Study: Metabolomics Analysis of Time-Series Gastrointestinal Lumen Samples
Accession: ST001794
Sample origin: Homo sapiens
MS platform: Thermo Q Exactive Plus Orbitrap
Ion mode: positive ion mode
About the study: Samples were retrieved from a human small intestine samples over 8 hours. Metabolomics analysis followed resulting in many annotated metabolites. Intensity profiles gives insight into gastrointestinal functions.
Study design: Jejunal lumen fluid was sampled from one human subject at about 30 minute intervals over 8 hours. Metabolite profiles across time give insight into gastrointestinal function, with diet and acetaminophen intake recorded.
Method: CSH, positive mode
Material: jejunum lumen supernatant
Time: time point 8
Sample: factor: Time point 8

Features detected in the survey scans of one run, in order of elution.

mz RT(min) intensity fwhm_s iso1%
214.0345 8.81 7.0e5 7 -
214.1021 8.84 1.1e6 41 -
214.1460 8.84 7.1e5 9 -
214.0363 8.85 5.4e5 5 -
252.0468 8.87 1.6e5 8 -
773.6228 8.88 2.8e5 4 53
213.2281 8.88 1.7e5 3 -
921.7551 8.88 2.9e5 10 -
789.5972 8.88 2.5e5 4 49
717.5823 8.91 7.5e5 5 59
724.6850 8.91 4.0e5 4 51
780.7472 8.91 2.1e5 4 43
766.7318 8.91 1.9e5 3 -
661.6157 8.91 1.6e5 4 60
214.1500 8.92 6.3e5 3 -
1091.8879 8.92 2.6e5 5 70
1381.2276 8.92 1.7e5 4 -
214.1474 8.98 7.0e5 8 -
214.0747 8.99 5.2e5 8 -
334.2366 8.99 1.8e5 7 -
533.5285 9.00 5.1e5 5 34
430.2452 9.00 2.9e5 67 -
581.5288 9.01 3.2e5 4 39
919.7392 9.01 1.7e5 11 -
214.0302 9.01 5.1e5 2 -
131.1633 9.02 8.9e5 2 -
1055.3015 9.04 2.2e5 5 74
727.6238 9.04 4.9e5 4 42
1054.2999 9.04 1.7e5 3 -
139.1235 9.06 7.5e5 10 -
214.1020 9.07 1.2e6 24 11
214.1165 9.07 1.7e5 4 -
131.1630 9.09 8.4e5 2 -
214.9578 9.09 1.9e5 7 -
213.2285 9.09 1.8e5 10 -
743.6191 9.09 1.8e5 4 57
153.1392 9.10 2.6e5 138 -
196.1599 9.10 1.8e5 26 -
214.1128 9.10 1.8e5 2 -
939.7645 9.12 1.7e5 7 -
